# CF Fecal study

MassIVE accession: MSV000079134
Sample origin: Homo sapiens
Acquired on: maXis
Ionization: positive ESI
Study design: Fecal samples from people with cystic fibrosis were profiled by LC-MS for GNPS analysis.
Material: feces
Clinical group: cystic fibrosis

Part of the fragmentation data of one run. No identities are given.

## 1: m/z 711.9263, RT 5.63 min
m/z: 133.0821, 177.1076, 711.9260, 124.0769, 102.0639, 155.0945, 221.1320, 146.0885, 199.1197, 168.1016, 265.1576, 707.4211, 309.1820, 243.1458
Abund: 100, 68, 52, 36, 26, 24, 23, 19, 12, 12, 9, 8, 8, 8

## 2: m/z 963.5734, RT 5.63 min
m/z: 963.5744, 133.0828, 177.1077, 221.1317, 199.1193, 146.0891, 124.0756, 155.0941, 265.1602, 175.0908, 131.0669, 168.1015, 102.0634, 309.1842
Abund: 100, 67, 60, 18, 14, 12, 11, 11, 8, 7, 7, 7, 7, 6

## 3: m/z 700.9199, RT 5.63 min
m/z: 133.0822, 177.1066, 700.9183, 124.0763, 102.0638, 221.1315, 155.0940, 146.0895, 199.1189, 243.1453, 265.1576, 168.1011, 309.1799, 696.6578
Abund: 100, 59, 45, 32, 29, 29, 24, 22, 17, 16, 13, 13, 11, 10

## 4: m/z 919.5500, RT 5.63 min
m/z: 133.0816, 919.5491, 177.1072, 155.0948, 199.1184, 175.0922, 221.1331, 131.0697, 168.1021, 102.0631, 265.1552, 117.0892, 146.0890, 190.1156
Abund: 100, 75, 56, 32, 28, 28, 20, 19, 19, 16, 15, 15, 15, 12

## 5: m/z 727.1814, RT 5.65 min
m/z: 727.1805, 133.0807, 177.1054, 102.0628, 722.9232, 124.0754, 723.1747, 155.0923, 146.0882, 722.6737, 723.4232, 221.1294, 199.1167, 723.6707
Abund: 100, 59, 39, 20, 18, 17, 17, 15, 12, 11, 11, 9, 7, 6

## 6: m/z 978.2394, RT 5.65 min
m/z: 978.2371, 133.0809, 177.1054, 221.1292, 155.0919, 199.1166, 124.0755, 146.0872, 175.0894, 168.0996, 265.1549, 131.0657, 102.0632, 309.1809
Abund: 100, 98, 68, 23, 22, 15, 11, 11, 10, 9, 9, 8, 7, 7

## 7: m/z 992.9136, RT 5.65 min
m/z: 992.9150, 133.0809, 177.1053, 221.1291, 155.0925, 124.0748, 146.0881, 131.0647, 199.1172, 168.0997, 219.1133, 175.0890, 102.0630, 117.0864
Abund: 100, 77, 63, 20, 11, 10, 9, 9, 8, 7, 6, 6, 6, 6

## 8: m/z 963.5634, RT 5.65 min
m/z: 963.5659, 133.0803, 177.1042, 221.1305, 155.0919, 146.0872, 199.1167, 168.0998, 175.0891, 131.0641, 102.0626, 124.0756, 190.1132, 159.0950
Abund: 100, 96, 70, 33, 28, 22, 18, 17, 16, 15, 11, 11, 10, 10

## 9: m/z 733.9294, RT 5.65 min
m/z: 133.0810, 177.1050, 733.9283, 102.0629, 221.1300, 124.0748, 155.0932, 146.0877, 168.0995, 265.1533, 199.1164, 243.1418, 729.6696, 309.1792
Abund: 100, 63, 58, 30, 30, 27, 20, 18, 17, 14, 14, 11, 9, 8

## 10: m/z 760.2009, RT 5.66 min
m/z: 760.2014, 133.0815, 177.1060, 146.0879, 756.1936, 124.0756, 102.0632, 155.0929, 755.9424, 755.6907, 221.1301, 756.4432, 168.0998, 756.6938
Abund: 100, 48, 35, 15, 15, 15, 15, 13, 13, 12, 11, 9, 7, 5

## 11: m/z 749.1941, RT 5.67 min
m/z: 749.1948, 133.0808, 177.1055, 124.0752, 745.1874, 102.0628, 744.9363, 146.0880, 155.0933, 744.6844, 745.4384, 221.1305, 168.1000, 199.1166
Abund: 100, 56, 41, 21, 19, 14, 14, 13, 13, 12, 9, 9, 7, 7

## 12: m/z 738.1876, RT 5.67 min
m/z: 738.1877, 133.0806, 177.1048, 124.0757, 734.1795, 733.9286, 146.0872, 221.1302, 155.0919, 102.0628, 733.6793, 734.4296, 199.1173, 168.1009
Abund: 100, 69, 44, 26, 21, 21, 19, 17, 17, 16, 15, 12, 7, 7

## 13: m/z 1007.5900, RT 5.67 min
m/z: 1007.5876, 133.0808, 177.1057, 221.1300, 155.0923, 199.1171, 146.0874, 175.0889, 309.1771, 124.0757, 131.0639, 219.1135, 168.0996, 265.1550
Abund: 100, 98, 93, 38, 22, 20, 16, 15, 12, 11, 10, 10, 10, 9

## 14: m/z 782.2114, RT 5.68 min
m/z: 782.2141, 133.0812, 177.1052, 778.2054, 102.0633, 124.0754, 146.0879, 777.9530, 155.0927, 777.7028, 221.1297, 778.4565, 168.1004, 199.1168
Abund: 100, 56, 37, 15, 14, 13, 13, 12, 12, 11, 10, 9, 6, 6

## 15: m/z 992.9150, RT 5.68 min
m/z: 133.0810, 992.9154, 177.1052, 221.1292, 265.1549, 146.0879, 155.0936, 199.1166, 124.0752, 243.1394, 117.0860, 168.1007, 219.1123, 131.0639
Abund: 100, 99, 70, 29, 22, 18, 16, 16, 14, 11, 10, 10, 9, 9

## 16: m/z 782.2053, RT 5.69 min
m/z: 782.2045, 133.0800, 177.1040, 124.0743, 777.9446, 102.0620, 155.0912, 146.0864, 778.1970, 221.1280, 168.0982, 777.6952, 778.4467, 199.1155
Abund: 100, 49, 34, 16, 12, 11, 10, 10, 10, 9, 8, 8, 7, 5

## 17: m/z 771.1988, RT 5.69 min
m/z: 771.1980, 133.0797, 177.1036, 102.0622, 155.0913, 124.0745, 146.0858, 221.1280, 766.9391, 767.1899, 767.4451, 168.0983, 766.6851, 767.6965
Abund: 100, 60, 36, 18, 18, 16, 15, 14, 14, 13, 10, 10, 9, 8

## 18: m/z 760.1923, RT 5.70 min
m/z: 760.1918, 133.0793, 177.1037, 102.0619, 155.0900, 124.0742, 221.1271, 146.0855, 755.9327, 755.6876, 756.1825, 756.4353, 199.1143, 756.6874
Abund: 100, 67, 46, 27, 24, 23, 22, 21, 16, 14, 14, 14, 12, 11

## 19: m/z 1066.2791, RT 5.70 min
m/z: 1066.2786, 133.0800, 177.1037, 221.1278, 265.1512, 175.0878, 199.1138, 155.0910, 124.0738, 146.0860, 117.0848, 168.0985, 131.0642, 219.1133
Abund: 100, 88, 53, 22, 14, 13, 13, 10, 10, 9, 8, 8, 7, 7

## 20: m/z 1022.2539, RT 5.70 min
m/z: 133.0794, 177.1035, 1022.2566, 221.1264, 146.0853, 155.0898, 175.0876, 124.0743, 199.1168, 219.1105, 131.0616, 265.1500, 159.0930, 113.0550
Abund: 100, 85, 71, 25, 17, 15, 14, 13, 12, 11, 10, 10, 9, 8

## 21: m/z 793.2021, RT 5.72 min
m/z: 793.2009, 133.0779, 177.1011, 124.0732, 146.0844, 221.1241, 155.0893, 102.0614, 788.9410, 789.4458, 199.1141, 789.1935, 168.0965, 243.1349
Abund: 100, 78, 46, 24, 17, 16, 14, 13, 11, 11, 10, 10, 9, 6

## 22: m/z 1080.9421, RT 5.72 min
m/z: 133.0778, 177.1019, 1080.9436, 221.1260, 199.1132, 146.0838, 265.1486, 155.0890, 219.1091, 175.0856, 168.0960, 243.1367, 131.0611, 117.0830
Abund: 100, 75, 65, 26, 17, 14, 14, 12, 11, 10, 10, 9, 9, 9

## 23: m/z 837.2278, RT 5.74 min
m/z: 837.2278, 133.0783, 177.1022, 146.0846, 221.1261, 124.0732, 102.0611, 155.0904, 833.2185, 833.4708, 199.1136, 832.9703, 168.0969, 117.0835
Abund: 100, 84, 43, 18, 18, 16, 12, 11, 10, 10, 9, 8, 8, 6

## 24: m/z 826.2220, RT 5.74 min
m/z: 826.2219, 133.0784, 177.1023, 124.0731, 155.0897, 221.1262, 102.0612, 146.0850, 822.2116, 199.1135, 168.0959, 822.4648, 821.9622, 822.7136
Abund: 100, 98, 65, 27, 27, 22, 18, 18, 16, 12, 12, 12, 9, 8

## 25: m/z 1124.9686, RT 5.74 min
m/z: 133.0783, 1124.9689, 177.1025, 221.1263, 175.0871, 199.1137, 146.0850, 131.0626, 265.1500, 124.0734, 117.0838, 155.0883, 397.2196, 309.1729
Abund: 100, 85, 66, 30, 17, 17, 14, 11, 11, 11, 10, 10, 8, 8

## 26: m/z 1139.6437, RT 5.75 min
m/z: 133.0783, 1139.6454, 177.1023, 221.1254, 199.1131, 265.1500, 155.0889, 243.1378, 131.0616, 117.0841, 175.0867, 219.1102, 168.0967, 353.1977
Abund: 100, 89, 76, 29, 13, 13, 13, 12, 11, 11, 10, 10, 9, 9

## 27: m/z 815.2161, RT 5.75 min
m/z: 815.2150, 133.0780, 177.1020, 124.0733, 146.0850, 221.1252, 102.0605, 155.0901, 199.1133, 168.0965, 810.9539, 243.1362, 811.2106, 811.7156
Abund: 100, 81, 64, 30, 20, 20, 16, 16, 12, 12, 11, 8, 8, 8

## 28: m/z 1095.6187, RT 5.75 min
m/z: 133.0778, 177.1016, 1095.6237, 221.1257, 265.1496, 155.0912, 124.0734, 199.1133, 168.0978, 178.1018, 131.0625, 243.1367, 146.0844, 309.1717
Abund: 100, 99, 60, 45, 20, 18, 18, 18, 17, 15, 14, 14, 14, 14

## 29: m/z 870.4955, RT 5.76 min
m/z: 870.4953, 133.0786, 177.1022, 124.0735, 221.1262, 146.0847, 155.0902, 102.0609, 168.0968, 199.1133, 866.7407, 866.2386, 265.1492, 866.4893
Abund: 100, 93, 66, 23, 21, 18, 16, 13, 12, 11, 8, 7, 7, 7

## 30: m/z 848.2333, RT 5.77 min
m/z: 133.0788, 848.2333, 177.1021, 124.0728, 155.0894, 221.1261, 146.0847, 102.0608, 199.1142, 843.9767, 844.2263, 265.1483, 168.0978, 844.4713
Abund: 100, 100, 70, 31, 29, 28, 24, 17, 15, 13, 12, 10, 10, 10

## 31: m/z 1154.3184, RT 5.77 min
m/z: 133.0783, 177.1020, 1154.3197, 221.1257, 265.1501, 134.0804, 175.0859, 124.0735, 155.0890, 199.1127, 146.0853, 131.0632, 219.1087, 168.0981
Abund: 100, 74, 47, 24, 17, 15, 14, 13, 13, 12, 11, 11, 11, 10

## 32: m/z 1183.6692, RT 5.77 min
m/z: 133.0783, 177.1022, 1183.6707, 221.1254, 175.0860, 265.1486, 199.1133, 309.1719, 155.0892, 190.1091, 146.0847, 188.0907, 168.0954, 353.1961
Abund: 100, 71, 62, 27, 15, 11, 11, 11, 9, 9, 9, 9, 8, 7

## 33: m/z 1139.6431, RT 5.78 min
m/z: 133.0780, 177.1014, 1139.6510, 221.1248, 155.0907, 146.0846, 117.0841, 175.0854, 243.1384, 168.0966, 159.0898, 131.0624, 161.1060, 309.1734
Abund: 100, 66, 47, 27, 17, 16, 11, 11, 9, 9, 9, 8, 8, 8

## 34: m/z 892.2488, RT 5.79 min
m/z: 133.0775, 892.2469, 177.1004, 221.1236, 155.0876, 888.2421, 146.0840, 124.0718, 168.0956, 102.0604, 199.1103, 131.0608, 887.9866, 175.0847
Abund: 100, 97, 70, 31, 23, 18, 18, 17, 16, 16, 15, 12, 11, 10

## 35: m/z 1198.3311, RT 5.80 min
m/z: 133.0770, 177.1005, 1198.3357, 221.1228, 265.1483, 155.0876, 117.0810, 146.0820, 175.0848, 199.1125, 113.0522, 219.1066, 309.1691, 243.1326
Abund: 100, 70, 49, 35, 16, 13, 13, 13, 12, 11, 11, 10, 9, 9

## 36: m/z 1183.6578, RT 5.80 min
m/z: 133.0771, 177.1000, 1183.6571, 221.1230, 265.1482, 175.0845, 199.1107, 219.1075, 146.0832, 131.0613, 243.1376, 157.0762, 124.0707, 155.0891
Abund: 100, 67, 44, 38, 20, 18, 16, 14, 13, 11, 10, 9, 8, 8

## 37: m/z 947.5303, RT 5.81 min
m/z: 133.0779, 947.5292, 177.1015, 221.1239, 124.0725, 146.0836, 155.0889, 102.0614, 199.1120, 168.0955, 175.0862, 117.0845, 131.0613, 265.1471
Abund: 100, 79, 73, 26, 21, 18, 18, 14, 13, 10, 9, 9, 8, 8

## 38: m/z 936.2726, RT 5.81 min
m/z: 133.0778, 936.2723, 177.1008, 221.1227, 124.0714, 146.0837, 155.0886, 932.2643, 168.0953, 199.1116, 102.0603, 131.0616, 175.0851, 932.0175
Abund: 100, 87, 62, 27, 21, 20, 19, 17, 14, 14, 13, 11, 11, 10

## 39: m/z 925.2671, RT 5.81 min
m/z: 133.0771, 925.2662, 177.1002, 155.0879, 221.1239, 146.0835, 124.0723, 199.1130, 175.0844, 102.0602, 168.0954, 921.2582, 921.0065, 921.5084
Abund: 100, 81, 76, 30, 30, 22, 22, 16, 16, 15, 15, 14, 11, 11

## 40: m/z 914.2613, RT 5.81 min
m/z: 133.0770, 914.2615, 177.1008, 124.0723, 221.1244, 155.0884, 146.0837, 199.1111, 168.0951, 102.0604, 910.2577, 131.0612, 190.1063, 909.9996
Abund: 100, 88, 87, 30, 30, 27, 25, 23, 20, 17, 14, 14, 13, 13

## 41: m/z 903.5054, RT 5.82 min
m/z: 133.0773, 903.5056, 177.1011, 155.0881, 124.0723, 221.1224, 146.0837, 102.0606, 168.0952, 199.1110, 117.0827, 265.1451, 190.1062, 175.0844
Abund: 100, 66, 60, 32, 26, 25, 25, 18, 16, 16, 11, 10, 10, 9

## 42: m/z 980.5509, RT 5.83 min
m/z: 133.0782, 177.1019, 980.5500, 124.0730, 221.1253, 155.0890, 146.0840, 199.1133, 175.0868, 265.1492, 102.0618, 976.2982, 131.0623, 168.0966
Abund: 100, 66, 61, 23, 22, 19, 17, 10, 10, 9, 9, 9, 8, 8

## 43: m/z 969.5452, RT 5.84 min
m/z: 133.0777, 969.5463, 177.1011, 221.1251, 199.1136, 124.0719, 155.0890, 146.0845, 168.0961, 102.0607, 175.0858, 134.0807, 190.1090, 131.0613
Abund: 100, 82, 64, 26, 20, 19, 19, 18, 13, 12, 11, 8, 8, 8

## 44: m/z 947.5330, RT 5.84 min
m/z: 133.0774, 947.5341, 177.1011, 146.0838, 221.1238, 168.0979, 199.1137, 124.0719, 155.0887, 117.0845, 102.0608, 190.1088, 243.1353, 309.1721
Abund: 100, 80, 73, 33, 25, 24, 20, 20, 19, 16, 13, 12, 11, 10

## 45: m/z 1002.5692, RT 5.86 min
m/z: 133.0789, 177.1030, 1002.5705, 221.1255, 146.0852, 124.0733, 155.0900, 199.1141, 102.0616, 131.0633, 168.0971, 265.1517, 243.1383, 190.1094
Abund: 100, 72, 68, 24, 22, 21, 20, 14, 12, 11, 10, 10, 10, 8

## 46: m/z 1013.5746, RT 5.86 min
m/z: 133.0786, 1013.5739, 177.1020, 221.1253, 155.0891, 199.1130, 146.0854, 168.0968, 124.0737, 190.1083, 265.1496, 102.0605, 131.0626, 243.1369
Abund: 100, 92, 87, 39, 29, 22, 22, 21, 19, 17, 16, 15, 15, 12

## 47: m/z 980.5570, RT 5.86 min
m/z: 133.0785, 177.1017, 980.5562, 124.0734, 221.1257, 146.0849, 155.0898, 199.1130, 131.0624, 159.0917, 168.0969, 102.0606, 243.1402, 113.0522
Abund: 100, 80, 57, 23, 23, 23, 21, 19, 13, 12, 11, 11, 11, 9

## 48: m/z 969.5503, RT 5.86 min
m/z: 133.0777, 969.5524, 177.1017, 221.1260, 155.0897, 146.0851, 199.1138, 124.0734, 178.1067, 102.0605, 175.0878, 243.1356, 190.1072, 265.1469
Abund: 100, 72, 66, 43, 27, 24, 21, 21, 20, 19, 17, 17, 16, 15

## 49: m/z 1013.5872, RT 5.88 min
m/z: 133.0808, 177.1046, 221.1281, 1013.5918, 155.0913, 124.0745, 168.1001, 199.1169, 146.0864, 102.0627, 117.0848, 175.0898, 134.0827, 190.1093
Abund: 100, 52, 19, 18, 17, 15, 13, 13, 9, 9, 9, 8, 7, 6

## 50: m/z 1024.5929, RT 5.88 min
m/z: 133.0805, 177.1048, 1024.6011, 221.1292, 199.1161, 146.0852, 155.0921, 190.1103, 168.0989, 124.0746, 117.0852, 102.0620, 265.1532, 309.1799
Abund: 100, 67, 39, 24, 23, 23, 18, 12, 12, 11, 10, 10, 10, 9

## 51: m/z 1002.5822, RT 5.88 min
m/z: 133.0799, 177.1039, 1002.5823, 221.1285, 146.0876, 155.0923, 199.1143, 124.0736, 168.0982, 102.0614, 175.0898, 117.0853, 265.1522, 309.1769
Abund: 100, 65, 49, 35, 25, 24, 21, 16, 14, 12, 10, 9, 9, 9

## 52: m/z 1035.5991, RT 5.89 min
m/z: 133.0802, 177.1041, 1035.6021, 221.1290, 124.0738, 117.0858, 146.0862, 102.0632, 144.0704, 168.0983, 199.1152, 131.0641, 155.0900, 243.1421
Abund: 100, 75, 46, 23, 17, 16, 15, 13, 12, 12, 12, 12, 11, 10

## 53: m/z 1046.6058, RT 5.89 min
m/z: 133.0799, 177.1038, 1046.6083, 221.1277, 146.0866, 199.1159, 124.0738, 155.0929, 265.1524, 168.0991, 117.0857, 131.0651, 243.1420, 178.1075
Abund: 100, 81, 44, 39, 35, 25, 22, 20, 19, 16, 16, 16, 15, 14

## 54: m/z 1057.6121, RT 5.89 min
m/z: 133.0799, 177.1041, 221.1288, 243.1391, 146.0888, 124.0751, 168.0997, 265.1523, 1057.6163, 199.1152, 190.1108, 131.0640, 102.0631, 115.0712
Abund: 100, 83, 38, 28, 27, 25, 23, 20, 19, 16, 14, 13, 12, 11

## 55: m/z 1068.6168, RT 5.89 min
m/z: 133.0803, 177.1038, 221.1285, 155.0915, 1068.6251, 168.0991, 124.0738, 102.0627, 146.0867, 131.0645, 175.0882, 309.1783, 134.0813, 265.1535
Abund: 100, 66, 24, 22, 21, 18, 18, 15, 12, 11, 11, 11, 10, 10

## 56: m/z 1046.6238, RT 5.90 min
m/z: 133.0827, 177.1085, 221.1325, 124.0776, 146.0884, 155.0928, 134.0862, 1046.6329, 102.0651, 117.0895, 166.0845, 199.1196, 131.0671, 175.0909
Abund: 100, 61, 24, 18, 17, 17, 12, 12, 11, 11, 11, 11, 10, 10

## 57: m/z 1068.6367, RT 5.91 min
m/z: 133.0825, 177.1068, 221.1323, 124.0778, 155.0936, 1068.6444, 199.1221, 168.1008, 175.0916, 117.0884, 353.2033, 146.0889, 190.1142, 265.1559
Abund: 100, 79, 46, 24, 24, 22, 17, 17, 17, 16, 15, 14, 13, 13

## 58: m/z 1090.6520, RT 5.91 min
m/z: 133.0820, 177.1061, 221.1317, 175.0916, 219.1175, 199.1185, 146.0888, 1090.6675, 124.0774, 155.0938, 353.2103, 178.1109, 131.0645, 113.0550
Abund: 100, 59, 27, 19, 17, 17, 15, 13, 13, 12, 12, 11, 11, 11

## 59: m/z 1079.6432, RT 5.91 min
m/z: 133.0828, 177.1067, 221.1314, 1079.6509, 199.1178, 175.0920, 168.1029, 146.0912, 161.1105, 212.1278, 155.0944, 117.0863, 124.0766, 159.0952
Abund: 100, 78, 39, 25, 23, 18, 17, 16, 15, 14, 14, 14, 13, 13

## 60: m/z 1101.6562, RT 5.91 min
m/z: 133.0821, 177.1080, 221.1325, 175.0931, 265.1580, 124.0753, 212.1243, 155.0943, 134.0862, 161.1116, 1101.6660, 190.1128, 210.1097, 199.1186
Abund: 100, 60, 35, 21, 16, 15, 15, 15, 13, 13, 13, 13, 12, 11

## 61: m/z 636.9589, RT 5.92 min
m/z: 133.0827, 177.1076, 221.1329, 102.0645, 124.0770, 243.1451, 265.1581, 199.1192, 146.0889, 155.0943, 309.1833, 353.2075, 168.1028, 314.8585
Abund: 100, 85, 57, 43, 36, 32, 30, 29, 20, 16, 14, 14, 13, 11

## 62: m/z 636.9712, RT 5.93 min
m/z: 133.0855, 177.1115, 102.0670, 221.1374, 124.0795, 265.1637, 155.0977, 146.0927, 243.1501, 199.1239, 168.1046, 309.1886, 300.1887, 353.2160
Abund: 100, 77, 56, 44, 34, 24, 22, 19, 18, 17, 14, 13, 12, 11

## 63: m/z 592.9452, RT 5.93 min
m/z: 177.1106, 133.0849, 221.1372, 243.1499, 146.0924, 199.1226, 102.0664, 124.0791, 265.1634, 155.0978, 309.1895, 168.1066, 353.2170, 295.6899
Abund: 100, 85, 58, 43, 41, 38, 34, 29, 27, 24, 21, 20, 16, 16

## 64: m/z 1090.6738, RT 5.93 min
m/z: 133.0845, 177.1107, 124.0790, 146.0937, 265.1631, 221.1346, 117.0881, 168.1005, 166.0857, 155.0975, 190.1166, 131.0685, 199.1232, 134.0880
Abund: 100, 50, 46, 35, 28, 24, 23, 19, 18, 18, 18, 14, 13, 12

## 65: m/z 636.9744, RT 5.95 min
m/z: 133.0859, 177.1118, 221.1381, 102.0671, 124.0803, 243.1494, 155.0986, 265.1649, 146.0930, 199.1250, 353.2150, 309.1911, 190.1202, 168.1057
Abund: 100, 74, 49, 43, 34, 26, 22, 22, 20, 20, 14, 13, 13, 11

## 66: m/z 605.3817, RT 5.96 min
m/z: 177.1122, 133.0858, 221.1387, 102.0669, 124.0803, 243.1513, 265.1641, 199.1251, 146.0930, 155.0981, 300.1912, 309.1913, 190.1191, 317.7042
Abund: 100, 97, 57, 53, 37, 35, 34, 31, 30, 23, 18, 18, 16, 16

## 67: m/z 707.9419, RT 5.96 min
m/z: 133.0861, 177.1118, 102.0674, 221.1387, 124.0801, 146.0923, 265.1648, 243.1519, 317.7032, 199.1242, 155.0977, 309.1910, 295.6887, 117.0907
Abund: 100, 88, 49, 39, 34, 33, 26, 22, 22, 20, 18, 17, 17, 15

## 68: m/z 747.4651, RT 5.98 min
m/z: 133.0853, 177.1113, 124.0796, 102.0667, 221.1382, 265.1648, 131.0713, 146.0921, 199.1267, 155.0980, 243.1488, 744.8228, 309.1921, 745.1231
Abund: 100, 77, 45, 44, 33, 24, 19, 19, 19, 19, 19, 16, 16, 15

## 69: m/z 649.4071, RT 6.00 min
m/z: 133.0858, 177.1120, 124.0808, 102.0676, 146.0939, 221.1377, 155.0988, 168.1059, 647.4052, 199.1252, 649.4075, 131.0710, 243.1505, 647.5523
Abund: 100, 67, 56, 45, 28, 23, 20, 15, 15, 14, 12, 10, 9, 9

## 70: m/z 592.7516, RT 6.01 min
m/z: 133.0856, 177.1118, 102.0668, 124.0799, 221.1378, 146.0934, 265.1649, 155.0995, 199.1252, 243.1524, 168.1062, 300.1899, 117.0911, 353.2162
Abund: 100, 57, 40, 36, 35, 26, 21, 17, 14, 13, 13, 12, 11, 11

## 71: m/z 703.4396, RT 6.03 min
m/z: 133.0849, 177.1116, 102.0665, 124.0797, 221.1377, 146.0938, 199.1238, 243.1532, 155.0976, 295.6899, 190.1176, 265.1636, 397.2423, 339.7153
Abund: 100, 45, 36, 34, 28, 15, 13, 11, 11, 9, 8, 8, 8, 7

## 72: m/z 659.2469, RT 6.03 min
m/z: 133.0856, 177.1115, 221.1384, 124.0788, 102.0674, 155.0975, 243.1516, 199.1234, 146.0924, 265.1653, 295.6900, 168.1059, 309.1898, 335.2136
Abund: 100, 92, 65, 59, 54, 32, 29, 29, 28, 27, 21, 18, 16, 15

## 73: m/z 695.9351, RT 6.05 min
m/z: 133.0855, 177.1118, 102.0664, 243.1504, 124.0799, 221.1384, 146.0928, 265.1648, 349.8954, 168.1052, 199.1255, 190.1172, 134.0897, 155.0985
Abund: 100, 79, 59, 50, 41, 38, 26, 19, 17, 15, 14, 14, 14, 14

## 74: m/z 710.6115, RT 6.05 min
m/z: 133.0859, 177.1112, 102.0664, 124.0804, 221.1376, 146.0930, 199.1252, 265.1627, 113.0588, 339.7183, 353.2261, 243.1523, 300.1918, 309.1908
Abund: 100, 64, 46, 36, 30, 24, 22, 22, 19, 15, 15, 13, 12, 12

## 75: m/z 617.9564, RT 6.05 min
m/z: 177.1115, 133.0850, 221.1371, 124.0790, 102.0666, 243.1514, 199.1258, 265.1645, 295.6862, 300.1909, 117.0908, 146.0929, 339.7175, 309.1902
Abund: 100, 94, 58, 32, 25, 25, 24, 18, 15, 15, 14, 13, 12, 12

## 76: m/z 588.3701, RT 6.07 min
m/z: 133.0858, 177.1121, 124.0799, 102.0671, 146.0929, 155.0993, 221.1364, 265.1628, 168.1061, 199.1237, 131.0699, 117.0911, 252.1677, 111.0715
Abund: 100, 58, 43, 40, 28, 27, 27, 14, 14, 14, 10, 10, 9, 9

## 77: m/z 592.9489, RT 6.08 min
m/z: 133.0851, 177.1113, 221.1370, 199.1235, 124.0798, 102.0678, 243.1506, 309.1895, 265.1640, 146.0939, 190.1183, 212.1314, 232.1290, 270.8368
Abund: 100, 85, 46, 34, 30, 27, 26, 24, 23, 22, 14, 14, 13, 13

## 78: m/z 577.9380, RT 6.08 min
m/z: 133.0859, 177.1115, 221.1374, 102.0663, 124.0789, 146.0932, 265.1649, 243.1506, 155.0991, 199.1234, 190.1175, 168.1047, 576.0372, 309.1900
Abund: 100, 84, 68, 59, 56, 43, 40, 31, 20, 19, 18, 18, 17, 17

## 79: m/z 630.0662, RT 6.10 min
m/z: 133.0868, 177.1125, 124.0804, 102.0673, 146.0936, 155.0983, 221.1380, 627.5587, 199.1253, 265.1652, 168.1067, 627.7242, 243.1519, 131.0678
Abund: 100, 70, 56, 54, 26, 22, 16, 11, 11, 11, 9, 9, 8, 8

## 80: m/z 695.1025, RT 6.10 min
m/z: 133.0857, 177.1126, 102.0669, 221.1395, 124.0811, 146.0934, 265.1668, 199.1242, 168.1068, 243.1513, 335.2143, 309.1935, 155.0972, 252.1655
Abund: 100, 92, 46, 42, 39, 30, 26, 26, 22, 22, 17, 16, 14, 14

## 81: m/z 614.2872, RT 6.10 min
m/z: 177.1117, 133.0860, 124.0796, 102.0668, 221.1382, 146.0941, 155.0997, 199.1240, 265.1651, 134.0885, 168.1061, 383.7454, 219.1232, 305.8681
Abund: 100, 88, 70, 54, 50, 34, 25, 22, 21, 16, 16, 13, 12, 11

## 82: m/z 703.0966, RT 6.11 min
m/z: 133.0855, 177.1117, 124.0798, 102.0673, 146.0933, 221.1384, 155.0981, 265.1642, 175.0943, 199.1240, 117.0896, 700.7739, 190.1203, 243.1516
Abund: 100, 65, 64, 42, 41, 33, 30, 22, 20, 17, 14, 14, 13, 12

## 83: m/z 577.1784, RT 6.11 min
m/z: 133.0856, 177.1131, 124.0794, 102.0668, 221.1361, 199.1226, 155.0974, 146.0937, 265.1642, 309.1921, 243.1520, 306.1957, 291.1901, 476.3061
Abund: 100, 73, 46, 44, 43, 34, 33, 29, 28, 23, 18, 16, 14, 14

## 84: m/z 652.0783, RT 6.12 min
m/z: 133.0857, 177.1115, 102.0664, 124.0804, 146.0930, 155.0985, 221.1360, 168.1073, 199.1254, 243.1506, 265.1646, 175.0956, 117.0898, 190.1192
Abund: 100, 74, 54, 48, 39, 26, 25, 19, 18, 12, 11, 11, 10, 9

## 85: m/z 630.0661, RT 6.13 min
m/z: 133.0856, 124.0802, 177.1128, 102.0666, 221.1364, 146.0937, 243.1515, 199.1232, 155.0986, 144.0748, 265.1623, 117.0890, 131.0715, 168.1095
Abund: 100, 65, 55, 41, 36, 24, 22, 19, 14, 12, 12, 11, 10, 10

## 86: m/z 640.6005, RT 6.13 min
m/z: 177.1116, 133.0861, 221.1380, 124.0794, 102.0668, 199.1241, 146.0911, 265.1643, 155.0996, 243.1507, 317.7030, 168.1032, 344.2165, 190.1178
Abund: 100, 83, 76, 65, 59, 51, 49, 34, 32, 26, 22, 19, 19, 18

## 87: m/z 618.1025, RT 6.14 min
m/z: 177.1119, 133.0858, 221.1380, 102.0667, 124.0800, 199.1244, 243.1514, 155.0979, 146.0930, 309.1870, 265.1647, 190.1190, 175.0944, 117.0885
Abund: 100, 87, 65, 40, 39, 34, 31, 30, 28, 19, 19, 16, 16, 15

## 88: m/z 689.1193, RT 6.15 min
m/z: 133.0850, 177.1108, 124.0792, 102.0662, 146.0923, 155.0960, 221.1344, 168.1052, 199.1233, 243.1487, 265.1629, 175.0955, 144.0750, 117.0902
Abund: 100, 53, 41, 38, 26, 25, 22, 14, 13, 13, 12, 9, 8, 7

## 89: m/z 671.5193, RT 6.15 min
m/z: 133.0846, 124.0798, 177.1107, 221.1363, 102.0664, 155.0974, 146.0918, 168.1053, 670.0179, 199.1245, 669.8139, 131.0688, 309.1907, 190.1182
Abund: 100, 63, 55, 41, 32, 27, 26, 16, 15, 15, 9, 9, 9, 7

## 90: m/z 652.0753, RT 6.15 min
m/z: 133.0849, 177.1113, 124.0793, 102.0663, 146.0921, 155.0977, 221.1359, 168.1056, 199.1238, 190.1185, 265.1646, 309.1900, 175.0931, 649.9006
Abund: 100, 73, 56, 39, 34, 34, 31, 22, 19, 16, 14, 12, 11, 10

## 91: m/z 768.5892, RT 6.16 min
m/z: 133.0844, 102.0666, 177.1114, 124.0792, 146.0929, 221.1382, 265.1646, 199.1225, 131.0685, 134.0882, 403.3943, 111.0744, 355.2364, 113.0593
Abund: 100, 54, 52, 46, 27, 25, 11, 10, 9, 9, 9, 8, 8, 8
